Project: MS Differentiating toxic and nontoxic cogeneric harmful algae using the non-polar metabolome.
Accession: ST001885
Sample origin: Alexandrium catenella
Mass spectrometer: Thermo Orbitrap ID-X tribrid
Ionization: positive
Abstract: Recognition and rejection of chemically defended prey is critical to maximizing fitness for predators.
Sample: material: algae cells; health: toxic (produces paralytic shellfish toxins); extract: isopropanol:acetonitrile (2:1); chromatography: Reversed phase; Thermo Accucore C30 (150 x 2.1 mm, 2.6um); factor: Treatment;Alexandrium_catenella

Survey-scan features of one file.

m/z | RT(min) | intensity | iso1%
880.824 | 8.94 | 7.1e5 | -
1173.981 | 8.94 | 7.1e5 | -
936.838 | 8.94 | 2.0e6 | 63
1026.849 | 8.94 | 1.3e6 | 82
923.729 | 8.94 | 8.2e5 | -
871.715 | 8.94 | 7.1e5 | -
890.817 | 8.94 | 4.7e5 | -
829.726 | 8.95 | 1.1e6 | 62
1120.948 | 8.95 | 9.9e5 | 80
361.222 | 8.95 | 4.0e5 | -
1069.920 | 8.96 | 3.9e5 | -
1002.848 | 8.97 | 6.8e5 | 100
1170.963 | 8.98 | 2.0e6 | 80
931.773 | 8.98 | 5.9e5 | 59
979.867 | 8.98 | 5.2e5 | -
1020.917 | 8.98 | 5.0e5 | 66
1175.919 | 8.98 | 4.7e5 | 74
1010.911 | 8.98 | 4.4e5 | 43
742.650 | 8.98 | 4.4e5 | -
978.864 | 8.98 | 4.0e5 | -
848.771 | 8.99 | 1.8e6 | 53
922.786 | 8.99 | 1.3e6 | -
823.758 | 8.99 | 8.2e5 | -
868.739 | 8.99 | 5.6e5 | 49
448.327 | 9.02 | 4.3e5 | -
1161.882 | 9.03 | 1.9e6 | 93
1227.005 | 9.03 | 7.4e5 | 97
1241.021 | 9.03 | 6.6e5 | 87
1146.964 | 9.04 | 5.5e5 | -
1196.979 | 9.05 | 1.7e6 | -
1165.010 | 9.05 | 8.7e5 | 73
1201.934 | 9.05 | 4.7e5 | 92
990.936 | 9.05 | 3.9e5 | 67
1094.932 | 9.06 | 3.9e6 | 79
1099.888 | 9.06 | 1.2e6 | 84
1179.026 | 9.06 | 6.0e5 | 74
928.833 | 9.07 | 3.0e6 | 64
1197.982 | 9.07 | 1.5e6 | 38
1028.864 | 9.07 | 5.5e5 | 76
983.804 | 9.08 | 3.8e6 | 69
907.773 | 9.08 | 1.2e6 | 68
912.838 | 9.08 | 4.4e5 | 68
1048.927 | 9.09 | 2.9e6 | 67
1062.942 | 9.09 | 1.9e6 | 80
972.896 | 9.09 | 1.3e6 | 75
848.771 | 9.09 | 9.7e5 | -
1006.880 | 9.09 | 8.3e5 | -
994.880 | 9.09 | 3.9e5 | 84
896.771 | 9.09 | 3.9e5 | -
864.802 | 9.10 | 1.6e6 | 49
1913.648 | 9.10 | 5.5e5 | 146
1072.948 | 9.11 | 1.1e6 | 75
986.911 | 9.11 | 9.2e5 | 68
1887.632 | 9.11 | 5.2e5 | 162
808.776 | 9.12 | 3.9e6 | 60
1020.917 | 9.12 | 7.0e5 | 64
973.762 | 9.12 | 5.8e5 | 71
892.870 | 9.12 | 5.1e5 | 52
1172.979 | 9.12 | 4.7e5 | -
1046.932 | 9.12 | 4.4e5 | -
878.854 | 9.13 | 6.5e5 | 66
813.731 | 9.13 | 6.3e5 | 57
1222.995 | 9.14 | 1.3e6 | 86
926.817 | 9.14 | 1.2e6 | 60
1047.936 | 9.14 | 4.7e5 | -
782.760 | 9.15 | 3.0e6 | 54
862.822 | 9.15 | 2.9e6 | 52
932.901 | 9.15 | 7.0e5 | 82
852.838 | 9.15 | 6.1e5 | 54
866.854 | 9.15 | 5.2e5 | 61
946.917 | 9.15 | 5.1e5 | 76
1030.880 | 9.16 | 3.2e6 | 78
787.715 | 9.16 | 8.9e5 | 56
867.778 | 9.16 | 6.8e5 | 55
1174.994 | 9.16 | 6.2e5 | 84
1096.948 | 9.17 | 3.2e6 | 77
1148.979 | 9.17 | 2.4e6 | 83
1101.903 | 9.17 | 9.0e5 | 99
836.807 | 9.17 | 7.0e5 | 69
1167.026 | 9.17 | 6.3e5 | 80
1035.835 | 9.17 | 4.9e5 | 67
1009.819 | 9.17 | 2.1e6 | 64
1074.942 | 9.17 | 1.2e6 | 77
1153.934 | 9.17 | 8.0e5 | 82
1088.958 | 9.17 | 7.6e5 | 83
1219.057 | 9.17 | 4.2e5 | 98
1181.042 | 9.17 | 3.9e5 | 113
1225.007 | 9.18 | 6.6e5 | 103
226.952 | 9.18 | 4.1e5 | -
1054.880 | 9.20 | 1.8e6 | 73
301.141 | 9.20 | 7.4e5 | -
413.266 | 9.21 | 1.7e6 | 30
907.845 | 9.23 | 1.7e6 | 53
756.666 | 9.23 | 1.1e6 | 70
930.849 | 9.24 | 1.5e6 | 61
980.864 | 9.24 | 8.3e5 | 66
1275.026 | 9.24 | 3.9e5 | 82
909.788 | 9.25 | 3.6e6 | 61
954.849 | 9.25 | 1.3e6 | 71
932.864 | 9.25 | 1.1e6 | 67
1617.449 | 9.26 | 4.6e5 | 105
988.927 | 9.27 | 2.9e6 | 77
1770.572 | 9.27 | 1.1e6 | 112
1249.011 | 9.27 | 4.5e5 | -
1791.631 | 9.27 | 4.1e5 | 113
1251.026 | 9.28 | 6.6e5 | 85
920.848 | 9.28 | 4.4e5 | -
934.880 | 9.28 | 3.0e6 | 66
951.760 | 9.28 | 1.1e6 | 49
577.519 | 9.28 | 9.2e5 | 41
173.449 | 9.28 | 9.2e5 | -
605.550 | 9.28 | 6.2e5 | 62
1022.932 | 9.28 | 5.4e5 | -
886.272 | 9.28 | 4.0e5 | -
1744.556 | 9.29 | 4.3e6 | 108
1269.095 | 9.29 | 1.5e6 | 60
910.822 | 9.29 | 1.3e6 | 72
173.448 | 9.29 | 8.4e5 | -
928.833 | 9.29 | 7.9e5 | 57
1201.011 | 9.29 | 6.4e5 | 78
361.222 | 9.29 | 5.4e5 | -
919.844 | 9.29 | 4.1e5 | -
906.849 | 9.30 | 3.0e6 | -
922.880 | 9.30 | 2.7e6 | 52
1713.585 | 9.30 | 2.2e6 | 111
1080.896 | 9.30 | 2.2e6 | 75
579.535 | 9.30 | 1.4e6 | 35
892.832 | 9.30 | 6.5e5 | -
920.864 | 9.31 | 1.4e6 | 63
936.896 | 9.31 | 1.4e6 | 87
1099.967 | 9.31 | 9.9e5 | -
1030.880 | 9.31 | 9.9e5 | 76
1098.963 | 9.31 | 8.9e5 | -
1718.540 | 9.31 | 7.9e5 | 119
941.731 | 9.31 | 4.7e5 | -
1023.936 | 9.31 | 4.0e5 | -
1074.964 | 9.32 | 3.1e6 | 65
899.747 | 9.32 | 8.5e5 | 58
1079.919 | 9.32 | 6.3e5 | 73
1032.911 | 9.32 | 5.8e5 | 55
1006.895 | 9.33 | 1.8e6 | 98
857.757 | 9.33 | 1.2e6 | 59
806.797 | 9.33 | 5.0e5 | -
794.681 | 9.34 | 1.5e6 | 60
1150.988 | 9.34 | 7.0e5 | -
1054.907 | 9.34 | 6.6e5 | 40
1053.903 | 9.34 | 5.8e5 | -
1154.938 | 9.34 | 4.5e5 | -
1145.042 | 9.35 | 4.0e5 | 97
954.849 | 9.37 | 2.0e6 | 64
1127.919 | 9.37 | 1.3e6 | 76
413.266 | 9.37 | 1.1e6 | 34
848.771 | 9.37 | 8.6e5 | -
922.786 | 9.37 | 8.5e5 | 84
1207.058 | 9.37 | 6.8e5 | 83
894.755 | 9.37 | 6.5e5 | 72
1153.935 | 9.37 | 5.9e5 | -
896.771 | 9.37 | 5.3e5 | 39
823.758 | 9.37 | 4.7e5 | 34
868.740 | 9.37 | 4.7e5 | 65
1148.979 | 9.38 | 2.9e6 | 81
1193.042 | 9.38 | 8.8e5 | 81
1020.875 | 9.38 | 6.9e5 | 77
1315.203 | 9.38 | 5.3e5 | 80
1174.995 | 9.39 | 5.8e5 | -
472.436 | 9.39 | 4.8e5 | -
1100.979 | 9.40 | 3.7e6 | 79
1048.948 | 9.40 | 2.8e6 | 70
1155.950 | 9.40 | 2.1e6 | 89
1221.073 | 9.40 | 1.4e6 | 88
1235.089 | 9.40 | 1.1e6 | 86
1105.935 | 9.40 | 8.7e5 | 82
1171.058 | 9.40 | 5.2e5 | 101
1011.835 | 9.40 | 4.8e5 | 91
1185.073 | 9.40 | 4.7e5 | 84
1090.974 | 9.40 | 4.2e5 | 68
1076.958 | 9.40 | 4.1e5 | 88
1181.966 | 9.40 | 8.7e5 | 85
1248.092 | 9.40 | 5.0e5 | -
1119.026 | 9.40 | 4.3e5 | 94
1129.935 | 9.41 | 8.9e5 | 78
916.870 | 9.41 | 4.6e5 | 69
1203.026 | 9.42 | 2.0e6 | 76
1050.943 | 9.42 | 1.8e6 | 70
458.420 | 9.42 | 9.8e5 | -
1195.057 | 9.42 | 7.4e5 | 80
1209.073 | 9.42 | 5.0e5 | 95
985.820 | 9.43 | 1.7e6 | 57
906.885 | 9.43 | 1.5e6 | 64
1064.958 | 9.43 | 1.4e6 | 79
920.901 | 9.43 | 1.2e6 | 60
960.932 | 9.43 | 1.1e6 | 65
1058.911 | 9.43 | 1.1e6 | 94
974.948 | 9.43 | 9.3e5 | 63
841.762 | 9.43 | 8.5e5 | 59
1247.089 | 9.43 | 5.8e5 | -
1000.927 | 9.43 | 5.2e5 | 90
895.809 | 9.43 | 5.0e5 | 51
1261.105 | 9.43 | 4.3e5 | 103
537.524 | 9.43 | 4.2e5 | 40
